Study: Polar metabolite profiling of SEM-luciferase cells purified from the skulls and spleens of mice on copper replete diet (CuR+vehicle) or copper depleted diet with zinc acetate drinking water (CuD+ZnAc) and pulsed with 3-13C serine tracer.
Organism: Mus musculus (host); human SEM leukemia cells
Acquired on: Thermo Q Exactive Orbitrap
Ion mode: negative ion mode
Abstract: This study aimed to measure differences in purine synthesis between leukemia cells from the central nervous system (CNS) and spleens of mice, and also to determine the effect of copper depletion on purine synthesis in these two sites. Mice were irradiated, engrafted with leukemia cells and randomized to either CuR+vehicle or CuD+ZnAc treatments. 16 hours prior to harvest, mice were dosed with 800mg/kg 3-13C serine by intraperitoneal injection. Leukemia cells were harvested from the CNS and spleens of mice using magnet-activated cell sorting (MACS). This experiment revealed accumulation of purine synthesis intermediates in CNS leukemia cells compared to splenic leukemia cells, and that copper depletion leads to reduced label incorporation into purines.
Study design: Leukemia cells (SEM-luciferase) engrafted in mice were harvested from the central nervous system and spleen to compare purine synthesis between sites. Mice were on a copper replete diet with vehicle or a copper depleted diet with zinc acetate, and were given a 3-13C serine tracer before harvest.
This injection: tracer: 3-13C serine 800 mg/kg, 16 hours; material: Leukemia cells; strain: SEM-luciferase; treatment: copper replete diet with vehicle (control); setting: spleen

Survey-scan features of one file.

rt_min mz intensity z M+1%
2.83 365.976 1.5e7 1 12
2.83 170.958 1.3e7 - -
2.83 153.993 6.8e6 - -
2.83 112.987 6.3e6 - -
2.83 200.956 6.1e6 - -
2.83 378.990 4.7e6 - -
2.83 113.961 4.0e6 - -
2.85 228.951 6.3e7 1 6
2.85 382.949 1.5e7 1 15
2.85 114.968 1.4e7 - -
2.85 289.954 1.2e7 1 16
2.85 291.957 6.9e6 - -
2.87 184.961 1.4e8 1 6
2.89 139.990 1.1e7 - -
2.89 381.971 9.4e6 1 20
2.89 339.962 4.3e6 - -
2.89 261.959 3.8e6 - -
2.89 141.956 3.4e6 - -
2.91 82.996 1.2e7 - -
2.91 410.961 1.1e7 1 17
2.91 153.007 7.6e6 - -
2.91 128.964 3.8e6 - -
2.93 212.965 4.7e6 - -
2.95 138.969 4.0e6 - -
2.95 824.912 3.9e6 - -
2.97 155.976 8.7e6 - -
3.01 122.991 6.9e7 - -
3.01 229.959 1.4e7 - -
3.01 822.915 1.3e7 1 36
3.01 618.958 4.2e6 - -
3.03 124.994 1.8e7 - -
3.03 416.948 7.3e6 - -
3.03 319.970 6.2e6 - -
3.03 92.998 3.5e6 - -
3.05 110.991 1.8e8 - -
3.05 168.984 3.2e7 - -
3.05 185.969 8.3e6 - -
3.05 123.986 5.1e6 - -
3.06 107.992 2.5e7 - -
3.06 153.993 9.8e6 - -
3.06 108.976 3.9e6 - -
3.06 92.014 3.7e6 - -
3.08 257.873 4.9e6 - -
3.10 111.995 1.1e7 - -
3.10 812.925 1.0e7 - -
3.10 109.983 3.3e6 - -
3.14 152.989 1.9e8 - -
3.14 112.987 9.7e6 - -
3.14 258.004 5.1e6 - -
3.16 257.993 1.4e7 - -
3.16 258.094 5.6e6 - -
3.18 139.990 3.2e7 - -
3.20 176.984 3.4e6 - -
3.20 212.018 3.3e6 - -
3.24 129.020 7.0e6 - -
3.24 520.965 4.6e6 - -
3.24 813.927 3.8e6 1 71
3.26 123.995 5.8e6 - -
3.27 351.980 4.8e7 - -
3.27 262.984 3.8e6 - -
3.29 257.996 2.9e7 - -
3.31 197.987 2.3e8 - -
3.31 233.982 3.8e7 - -
3.31 203.995 1.3e7 - -
3.31 277.976 9.6e6 - -
3.31 153.993 9.3e6 - -
3.31 212.984 9.1e6 - -
3.31 258.093 6.6e6 - -
3.33 138.986 5.6e8 1 7
3.33 169.992 2.4e8 - -
3.33 227.005 2.5e7 - -
3.33 242.982 2.4e7 - -
3.33 201.992 1.0e7 - -
3.33 154.985 9.3e6 - -
3.33 112.987 8.4e6 - -
3.33 394.924 3.2e6 - -
3.35 396.971 3.4e7 - -
3.35 172.023 1.3e7 - -
3.35 305.971 8.1e6 - -
3.35 134.007 5.8e6 - -
3.35 126.986 4.3e6 - -
3.37 273.977 7.8e7 1 16
3.37 201.002 1.0e7 - -
3.37 205.974 3.7e6 - -
3.39 140.982 2.7e7 - -
3.39 234.970 6.0e6 - -
3.39 246.986 5.0e6 - -
3.39 124.987 4.6e6 - -
3.41 275.980 8.5e7 - -
3.41 171.988 1.2e7 - -
3.41 207.983 6.1e6 - -
3.41 258.004 4.8e6 - -
3.41 226.009 4.1e6 - -
3.41 138.980 3.5e6 - -
3.43 303.975 6.8e7 - -
3.43 352.972 3.1e7 - -
3.43 258.000 1.2e7 - -
3.43 135.987 8.9e6 - -
3.43 257.956 4.1e6 - -
3.43 394.756 3.8e6 - -
3.45 259.978 3.6e8 1 13
3.45 162.002 7.4e6 - -
3.45 214.987 6.4e6 - -
3.45 154.004 3.6e6 - -
3.45 261.990 3.4e6 - -
3.47 229.987 2.3e8 - -
3.47 201.021 6.7e6 - -
3.47 257.871 6.4e6 - -
3.49 205.987 4.5e7 - -
3.49 94.996 4.5e6 - -
3.50 217.987 2.4e7 - -
3.50 232.986 3.6e6 - -
3.52 257.968 3.0e7 - -
3.52 213.992 1.8e7 - -
3.52 257.960 6.8e6 - -
3.52 202.987 4.8e6 - -
3.54 261.975 1.1e7 - -
3.54 228.979 7.0e6 - -
3.54 352.982 6.5e6 - -
3.56 350.976 3.3e8 - -
3.56 106.996 1.6e7 - -
3.56 235.978 4.6e6 - -
3.56 154.997 4.0e6 - -
3.58 257.982 4.0e9 1 14
3.58 231.983 2.0e7 - -
3.58 244.974 1.6e7 - -
3.58 286.973 3.5e6 - -
3.60 110.991 1.5e8 - -
3.60 139.990 4.3e7 - -
3.60 396.971 4.1e7 - -
3.60 226.010 4.6e6 - -
3.60 218.990 4.2e6 - -
3.62 138.988 5.8e6 - -
3.64 398.968 7.6e6 - -
3.64 174.002 4.8e6 - -
3.66 790.972 3.4e6 - -
3.68 257.964 1.0e7 - -
3.68 277.996 9.1e6 - -
3.68 233.977 4.9e6 - -
3.70 139.990 3.8e7 - -
3.70 257.868 5.6e6 - -
3.72 110.991 1.4e8 - -
3.72 177.979 6.4e6 - -
3.72 394.751 3.5e6 - -
3.73 245.982 2.4e7 - -
3.73 171.015 8.7e6 - -
3.73 256.974 7.4e6 - -
3.73 225.997 5.5e6 - -
3.73 395.178 4.4e6 - -
3.73 200.014 3.8e6 - -
3.73 219.983 3.7e6 - -
3.73 194.012 3.3e6 - -
3.75 232.974 5.7e7 - -
3.75 257.971 3.4e7 - -
3.75 394.945 2.3e7 - -
3.75 204.979 1.2e7 - -
3.75 153.993 9.4e6 - -
3.75 153.993 7.8e6 - -
3.77 260.988 4.1e7 - -
3.77 111.995 8.9e6 - -
3.77 261.996 6.6e6 - -
3.77 184.023 3.2e6 - -
3.79 175.010 8.2e6 - -
3.79 87.997 8.0e6 - -
3.81 395.008 4.0e6 - -
3.81 91.717 3.8e6 - -
3.81 173.007 3.7e6 - -
3.83 155.000 3.7e7 - -
3.83 91.717 3.5e6 - -
3.85 139.986 5.9e6 - -
3.85 306.968 5.5e6 - -
3.87 257.872 5.9e6 - -
3.87 243.985 3.5e6 - -
3.89 151.981 1.0e7 - -
3.89 228.997 7.5e6 - -
3.89 138.992 4.2e6 - -
3.89 168.046 3.7e6 - -
3.93 259.985 4.2e8 - -
3.93 110.991 1.3e8 - -
3.93 87.885 2.7e7 - -
3.93 275.973 9.1e6 - -
3.93 208.974 5.7e6 - -
3.95 353.975 5.3e6 - -
3.95 394.758 4.4e6 - -
3.96 200.018 3.4e7 - -
4.00 230.990 3.1e7 - -
4.00 199.010 2.7e7 - -
4.00 199.983 1.2e7 - -
4.00 258.095 5.5e6 - -
4.02 138.020 3.5e7 - -
4.02 308.991 1.1e7 - -
4.02 233.977 4.2e6 - -
4.04 139.990 3.6e7 - -
4.04 230.982 1.4e7 - -
4.04 234.985 5.2e6 - -
4.04 156.001 3.9e6 - -
4.04 154.996 3.8e6 - -
4.06 153.993 7.7e6 - -
4.06 174.984 6.6e6 - -
4.06 236.969 5.4e6 - -
4.06 394.751 3.8e6 - -
4.08 793.943 6.5e7 - -
4.08 198.990 1.9e7 - -
4.08 278.984 5.4e6 - -
4.08 88.105 4.0e6 - -
4.08 88.107 3.3e6 - -
4.10 301.012 9.7e6 - -
4.10 791.001 6.4e6 - -
4.10 188.984 4.4e6 - -
4.12 197.481 8.8e6 - -
4.14 154.996 5.7e6 - -
4.14 790.972 5.5e6 - -
4.16 196.979 7.5e7 - -
4.16 155.993 2.6e7 - -
4.16 394.940 2.6e7 - -
4.16 87.884 2.1e7 - -
4.16 197.978 8.5e6 - -
4.16 87.995 5.6e6 - -
4.18 790.943 8.6e8 1 34
4.18 308.982 6.5e7 - -
4.18 396.971 4.5e7 - -
4.18 257.960 5.2e6 - -
4.18 394.924 4.7e6 - -
4.20 154.985 8.1e6 - -
4.20 258.092 6.0e6 - -
4.21 794.940 2.1e7 1 35
4.23 87.885 3.3e7 - -
4.23 87.997 9.0e6 - -
4.23 257.956 4.7e6 - -
4.23 91.717 3.3e6 - -
4.25 394.966 3.4e9 1 17
4.25 276.989 4.5e7 - -
4.25 260.993 3.4e7 - -
4.25 123.999 1.1e7 - -
4.25 98.743 5.9e6 - -
4.25 321.986 5.1e6 - -
4.25 168.046 3.9e6 - -
4.27 306.986 7.4e8 1 13
4.27 153.997 5.3e8 - -
4.27 122.991 6.6e7 - -
4.27 257.869 5.3e6 - -
4.27 394.752 4.7e6 - -
4.27 395.174 4.3e6 - -
4.27 176.984 3.6e6 - -
4.29 170.995 1.6e7 - -
4.29 206.990 6.3e6 - -
4.29 164.018 6.0e6 - -
4.31 260.969 6.3e6 - -
4.31 232.993 5.7e6 - -
4.31 212.018 4.0e6 - -
4.33 235.978 3.4e6 - -
4.35 215.995 9.3e6 - -
4.35 153.993 8.4e6 - -
4.35 398.957 7.8e6 - -
4.35 184.023 3.6e6 - -
4.37 226.009 4.1e6 - -
4.37 139.023 3.9e6 - -
4.37 202.987 3.6e6 - -
4.39 198.002 4.7e6 - -
4.39 259.971 4.6e6 - -
4.39 262.989 4.1e6 - -
4.39 243.986 3.5e6 - -
4.39 261.990 3.3e6 - -
4.41 231.990 3.8e7 - -
4.41 139.990 3.7e7 1 8
4.41 304.979 1.1e7 - -
4.41 189.992 7.5e6 - -
4.41 258.004 4.8e6 - -
4.41 232.986 4.2e6 - -
4.41 92.998 3.3e6 - -
4.41 94.996 3.3e6 - -
4.43 110.991 1.4e8 - -
4.43 216.979 1.7e7 - -
4.43 309.986 1.1e7 - -
4.43 154.985 8.3e6 - -
4.43 257.871 5.4e6 - -
4.44 228.013 2.4e7 1 15
4.44 107.992 1.6e7 - -
4.44 106.996 1.3e7 - -
4.44 138.969 4.4e6 - -
4.46 124.994 1.1e7 - -
4.46 813.927 6.4e6 - -
4.46 226.010 4.8e6 - -
4.46 228.951 3.8e6 - -
4.48 178.992 1.9e7 1 10
4.48 184.961 1.1e7 - -
4.48 427.941 4.4e6 - -
4.50 164.989 8.2e6 - -
4.50 269.040 6.7e6 - -
4.54 272.003 6.6e6 - -
4.54 428.934 4.8e6 - -
4.56 101.025 4.5e6 - -
4.66 814.923 3.3e6 - -
4.67 812.925 1.3e7 - -
4.67 138.989 5.2e6 - -
4.69 137.105 5.5e6 - -
4.73 181.992 3.5e6 - -
4.73 153.992 3.3e6 - -
4.75 130.088 3.3e6 - -
4.81 87.885 9.9e6 - -
4.83 110.991 6.2e7 - -
4.85 138.020 1.7e7 - -
4.92 123.999 5.3e6 - -
5.06 123.999 3.8e6 - -
5.10 110.991 4.4e7 - -
5.10 139.990 1.4e7 - -
5.12 87.885 1.1e7 - -
5.23 416.948 7.5e6 - -
5.25 89.025 3.8e6 - -
5.27 129.020 1.1e7 - -
5.27 177.041 8.4e6 - -
5.31 110.991 2.3e7 - -
5.37 112.988 6.0e6 - -
5.41 99.009 7.6e6 - -
5.43 142.999 1.5e7 - -
5.44 586.994 7.4e6 1 24
5.46 233.031 1.6e7 - -
5.46 111.009 1.0e7 1 9
5.46 145.015 6.0e6 1 9
5.48 390.038 3.4e6 - -
5.50 142.999 2.0e7 1 7
5.50 391.034 1.4e7 1 15
5.50 85.030 4.1e6 - -
5.50 347.027 3.6e6 1 16
5.52 112.988 1.1e7 1 6
5.54 129.020 3.4e7 - -
5.54 99.009 1.0e7 - -
5.54 190.036 6.3e6 1 8
5.54 409.044 5.5e6 - -
5.70 142.999 1.7e7 - -
5.75 758.972 1.1e7 1 38
5.81 122.086 3.2e6 - -
5.85 362.994 3.9e7 1 16
5.85 275.014 2.7e7 - -
5.85 555.023 4.4e6 - -
5.91 276.017 3.7e6 1 8
5.93 145.015 4.8e6 - -
5.93 141.017 3.9e6 - -
5.95 128.036 6.5e6 - -
5.95 114.056 3.5e6 1 9
5.99 101.025 4.9e6 - -
6.01 254.016 4.1e6 1 8
6.06 101.025 5.2e6 - -
6.10 364.992 1.8e8 1 16
6.10 391.034 1.1e7 1 13
6.10 321.002 6.6e6 1 18
6.12 173.010 2.9e7 1 7
6.12 75.009 1.0e7 - -
6.12 119.035 3.8e6 1 10
6.14 274.001 2.5e7 1 12
6.14 230.011 7.7e6 1 15
6.14 123.999 6.5e6 1 6
6.14 138.986 6.4e6 - -
6.14 101.025 6.0e6 1 6
6.14 383.048 5.9e6 1 17
6.14 241.021 3.4e6 - -
6.16 333.020 1.2e7 1 18
6.16 181.992 8.2e6 - -
6.16 303.037 7.8e6 - -
6.16 461.076 6.7e6 1 20
6.16 289.030 6.3e6 1 13
6.16 138.002 4.6e6 - -
6.16 350.976 4.1e6 - -
6.18 191.020 4.2e7 1 6
6.18 129.020 4.1e7 1 5
6.18 242.029 5.7e6 1 15
6.18 85.030 3.4e6 - -
6.24 111.009 7.5e6 - -
6.24 138.986 7.4e6 - -
6.24 305.033 4.9e6 1 9
6.24 201.041 3.6e6 - -
6.26 261.062 1.4e8 1 11
6.26 171.030 2.7e7 1 7
6.26 325.185 9.3e6 1 21
6.26 180.067 5.0e6 1 11
6.28 105.020 4.8e7 1 4
6.28 190.094 8.9e6 - -
6.28 219.032 7.1e6 1 6
6.28 375.075 4.7e6 1 18
6.28 243.052 3.3e6 - -
6.28 199.983 3.2e6 - -
6.30 257.982 4.9e7 1 14
6.35 197.987 7.1e7 - -
6.35 147.030 1.5e7 - -
6.35 255.234 4.4e6 - -
6.37 323.063 1.4e7 1 11
6.37 311.170 8.3e6 1 17
6.37 135.030 5.7e6 - -
6.37 128.036 5.5e6 - -
6.37 339.201 5.2e6 - -
6.41 99.009 3.9e6 - -
6.47 259.047 7.3e6 1 11
6.47 145.015 4.8e6 - -
6.49 198.990 5.5e6 - -
6.53 135.030 7.2e6 - -
6.60 106.996 4.7e6 - -
6.64 145.015 6.2e6 - -
6.66 226.997 9.8e6 1 7
6.66 163.025 8.9e6 - -
6.70 138.986 4.9e6 - -
